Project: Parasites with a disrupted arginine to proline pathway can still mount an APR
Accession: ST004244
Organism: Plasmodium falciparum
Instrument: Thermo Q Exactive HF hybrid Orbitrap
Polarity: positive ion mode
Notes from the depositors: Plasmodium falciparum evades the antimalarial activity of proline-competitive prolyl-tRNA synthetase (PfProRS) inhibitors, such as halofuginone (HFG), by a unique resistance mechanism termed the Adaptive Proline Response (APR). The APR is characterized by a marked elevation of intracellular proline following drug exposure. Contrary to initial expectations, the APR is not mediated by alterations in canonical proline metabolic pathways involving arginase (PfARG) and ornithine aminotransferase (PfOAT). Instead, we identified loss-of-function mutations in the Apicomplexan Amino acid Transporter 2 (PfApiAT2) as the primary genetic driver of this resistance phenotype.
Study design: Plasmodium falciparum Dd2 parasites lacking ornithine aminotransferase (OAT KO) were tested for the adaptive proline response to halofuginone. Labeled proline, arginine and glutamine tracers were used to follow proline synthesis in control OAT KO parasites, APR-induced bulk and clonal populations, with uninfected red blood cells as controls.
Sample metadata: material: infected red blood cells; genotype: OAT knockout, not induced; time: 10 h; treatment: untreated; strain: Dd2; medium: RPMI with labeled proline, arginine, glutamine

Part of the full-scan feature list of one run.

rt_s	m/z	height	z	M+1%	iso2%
578	73.078	1.2e6	-	-	-
578	195.088	4.6e5	-	-	-
578	118.086	2.1e6	-	-	-
578	90.104	1.2e6	-	-	-
579	74.096	2.6e6	-	-	-
579	84.960	1.2e6	-	-	-
579	203.150	4.3e5	-	-	-
579	100.076	3.0e6	-	-	-
579	118.086	1.9e6	-	-	-
579	73.084	6.0e5	-	-	-
580	133.097	3.7e6	-	-	-
580	115.087	1.5e6	-	-	-
580	229.155	9.8e5	1	12	-
580	90.104	8.1e5	-	-	-
580	124.087	7.7e5	-	-	-
580	125.986	3.1e6	-	-	-
580	74.096	2.5e6	-	-	-
580	118.086	2.3e6	-	-	-
580	203.150	6.2e5	1	9	-
580	144.982	7.6e5	-	-	-
580	196.170	2.9e6	-	-	-
580	142.026	6.9e5	-	-	-
581	84.960	1.1e6	-	-	-
581	158.027	1.6e6	-	-	-
581	157.079	6.9e5	-	-	-
581	118.065	4.7e5	-	-	-
582	116.071	1.3e6	-	-	-
582	167.013	1.3e6	-	-	-
582	199.189	4.5e5	1	5	-
583	158.027	1.6e6	-	-	-
583	118.065	4.9e5	-	-	-
583	74.096	2.5e6	-	-	-
583	144.982	7.4e5	-	-	-
583	118.071	2.2e6	-	-	-
583	118.086	2.0e6	-	-	-
583	102.128	7.6e5	-	-	-
583	148.116	7.5e5	-	-	-
583	130.159	6.7e5	-	-	-
584	130.086	3.2e6	-	-	-
584	125.986	3.1e6	-	-	-
584	100.076	2.7e6	-	-	-
584	142.026	6.3e5	-	-	-
584	90.104	5.1e5	-	-	-
584	141.000	5.9e5	-	-	-
585	177.119	3.7e6	-	-	-
585	100.076	2.8e6	-	-	-
585	118.086	2.2e6	-	-	-
585	125.986	2.9e6	-	-	-
585	196.170	2.8e6	-	-	-
585	172.133	7.5e5	-	-	-
586	158.027	1.6e6	-	-	-
586	226.951	5.4e5	-	-	-
586	116.071	4.3e5	-	-	-
586	141.000	5.7e5	-	-	-
587	102.128	7.5e5	-	-	-
587	187.225	1.3e6	-	-	-
587	118.071	9.2e5	-	-	-
587	199.189	5.5e5	1	8	-
587	74.096	2.5e6	-	-	-
587	177.119	2.3e6	-	-	-
587	89.107	2.7e6	-	-	-
587	122.072	9.5e5	-	-	-
587	124.087	7.2e5	-	-	-
588	100.076	3.0e6	-	-	-
588	125.986	2.7e6	-	-	-
588	144.982	7.8e5	-	-	-
588	130.159	7.5e5	-	-	-
588	158.027	1.6e6	-	-	-
588	141.000	6.7e5	-	-	-
588	144.048	6.7e5	-	-	-
588	203.150	4.8e5	-	-	-
588	142.027	4.3e5	-	-	-
589	196.170	2.9e6	-	-	-
589	147.113	2.8e6	-	-	-
589	125.986	2.7e6	-	-	-
589	135.098	7.9e5	-	-	-
590	130.086	8.1e5	-	-	-
590	141.000	5.5e5	-	-	-
590	74.096	2.7e6	-	-	-
590	118.086	1.8e6	-	-	-
590	234.181	1.7e6	-	-	-
590	167.013	1.1e6	-	-	-
590	84.960	9.8e5	-	-	-
590	158.027	1.8e6	-	-	-
590	216.085	1.1e6	-	-	-
591	74.096	2.4e6	-	-	-
591	174.160	1.6e6	-	-	-
591	130.159	7.6e5	-	-	-
591	130.086	7.2e5	-	-	-
592	144.048	2.3e6	1	7	5
592	167.013	1.3e6	-	-	-
592	172.133	8.0e5	-	-	-
592	124.087	7.8e5	-	-	-
592	195.088	4.4e5	-	-	-
592	135.098	6.1e5	-	-	-
592	84.960	9.4e5	-	-	-
592	144.982	7.8e5	-	-	-
592	130.159	6.9e5	-	-	-
592	118.086	1.7e6	-	-	-
592	102.128	8.0e5	-	-	-
593	100.076	3.0e6	-	-	-
593	158.027	2.0e6	-	-	-
593	216.085	1.1e6	-	-	-
593	141.000	6.9e5	-	-	-
593	167.013	1.1e6	-	-	-
594	118.086	1.6e6	-	-	-
594	100.076	2.8e6	-	-	-
594	74.096	2.4e6	-	-	-
594	172.133	7.4e5	-	-	-
594	135.098	4.6e5	-	-	-
594	72.081	3.3e6	-	-	-
595	158.027	1.7e6	-	-	-
595	135.098	4.5e5	-	-	-
595	144.048	7.3e5	-	-	-
595	125.986	2.6e6	-	-	-
595	174.160	2.6e6	-	-	-
595	167.013	1.2e6	-	-	-
595	124.087	7.5e5	-	-	-
595	199.189	5.6e5	-	-	-
595	189.171	5.2e5	1	10	-
595	74.096	2.5e6	-	-	-
595	118.086	1.7e6	-	-	-
595	102.128	7.7e5	-	-	-
595	130.086	4.4e5	-	-	-
596	100.076	3.0e6	-	-	-
597	125.986	2.5e6	-	-	-
597	144.982	7.2e5	-	-	-
597	142.026	4.5e5	-	-	-
597	74.096	2.5e6	-	-	-
597	167.013	1.1e6	-	-	-
597	124.087	7.4e5	-	-	-
597	130.159	7.4e5	-	-	-
597	204.154	6.2e5	1	4	-
597	141.000	6.2e5	-	-	-
597	118.065	5.6e5	-	-	-
598	158.027	1.9e6	-	-	-
598	216.085	1.1e6	-	-	-
598	72.081	3.0e6	-	-	-
598	100.076	3.0e6	-	-	-
598	74.096	2.4e6	-	-	-
598	122.071	5.5e5	-	-	-
599	265.111	2.9e6	-	-	-
599	125.986	2.6e6	-	-	-
599	74.096	2.5e6	-	-	-
599	147.113	1.0e6	-	-	-
599	124.087	7.2e5	-	-	-
599	89.107	1.2e6	-	-	-
599	216.085	1.0e6	-	-	-
599	84.960	8.6e5	-	-	-
599	172.133	7.9e5	-	-	-
599	199.189	5.6e5	1	7	-
600	196.170	3.0e6	-	-	-
600	279.093	1.3e6	-	-	-
600	167.013	1.1e6	-	-	-
600	147.113	9.2e5	-	-	-
600	130.159	7.7e5	-	-	-
600	124.087	7.6e5	-	-	-
600	102.128	7.3e5	-	-	-
601	141.000	5.9e5	-	-	-
601	118.065	5.4e5	-	-	-
601	158.027	1.5e6	-	-	-
602	125.986	2.4e6	-	-	-
602	167.013	1.2e6	-	-	-
602	102.128	7.9e5	-	-	-
602	124.087	7.5e5	-	-	-
602	172.133	8.2e5	-	-	-
602	118.086	1.6e6	-	-	-
602	74.096	2.5e6	-	-	-
602	72.081	2.3e6	-	-	-
603	100.076	2.8e6	-	-	-
603	158.027	1.5e6	-	-	-
603	147.113	7.3e5	-	-	-
604	74.096	2.3e6	-	-	-
604	241.154	5.0e5	-	-	-
604	74.096	2.3e6	-	-	-
604	100.076	2.9e6	-	-	-
604	158.027	1.5e6	-	-	-
605	130.159	6.8e5	-	-	-
605	100.076	2.8e6	-	-	-
605	74.096	2.3e6	-	-	-
605	141.000	6.6e5	-	-	-
606	196.170	2.8e6	-	-	-
606	125.986	2.4e6	-	-	-
606	74.096	2.3e6	-	-	-
606	167.013	1.1e6	-	-	-
606	89.107	8.3e5	-	-	-
606	172.133	7.9e5	-	-	-
606	124.087	7.1e5	-	-	-
606	144.982	6.9e5	-	-	-
606	147.113	5.3e5	-	-	-
607	158.027	2.2e6	-	-	-
607	141.000	6.8e5	-	-	-
607	118.065	5.2e5	-	-	-
607	216.085	1.2e6	-	-	-
608	74.096	2.3e6	-	-	-
608	172.133	8.0e5	-	-	-
608	144.982	7.0e5	-	-	-
608	124.087	6.9e5	-	-	-
608	141.000	6.0e5	-	-	-
608	195.088	4.1e5	-	-	-
